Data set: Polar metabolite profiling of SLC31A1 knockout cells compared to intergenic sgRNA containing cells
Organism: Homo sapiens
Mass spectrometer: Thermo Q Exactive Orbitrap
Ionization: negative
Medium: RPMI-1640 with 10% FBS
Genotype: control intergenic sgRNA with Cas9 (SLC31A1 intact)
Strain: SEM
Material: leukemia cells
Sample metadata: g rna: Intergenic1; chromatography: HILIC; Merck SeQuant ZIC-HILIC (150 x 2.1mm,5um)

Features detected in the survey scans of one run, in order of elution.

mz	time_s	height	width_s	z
555.999	471	1.7e5	13	-
139.040	471	1.2e5	22	-
365.073	471	1.1e5	13	-
193.072	471	9.6e4	9	-
379.031	471	8.8e4	12	-
171.988	471	8.6e4	24	-
444.965	471	8.6e4	20	-
142.015	472	4.9e5	16	-
197.979	472	3.5e5	26	-
578.931	472	2.4e5	15	-
249.061	472	2.1e5	29	-
142.999	472	1.6e5	14	-
393.067	472	1.4e5	19	-
336.899	472	1.2e5	29	-
349.078	472	8.8e4	24	-
197.977	473	4.7e5	52	-
108.003	473	3.1e5	6	-
154.996	473	2.4e5	50	-
297.912	473	1.4e5	44	-
338.958	473	9.8e4	28	-
167.994	473	8.9e4	26	-
187.025	474	1.3e6	15	1
229.035	474	5.1e5	19	1
317.052	475	8.7e5	19	-
395.000	475	2.2e5	9	-
197.911	475	2.1e5	14	-
197.999	475	2.1e5	22	-
411.012	475	1.8e5	21	-
192.051	475	1.6e5	16	-
93.034	475	1.3e5	30	-
550.919	475	1.2e5	19	-
461.903	476	2.2e5	28	-
401.977	476	1.5e5	13	-
272.883	476	1.2e5	20	-
341.052	476	1.2e5	50	-
126.965	476	1.1e5	12	-
199.072	476	9.9e4	6	-
210.041	477	3.8e5	14	-
371.987	477	3.7e5	19	-
262.057	477	3.2e5	17	-
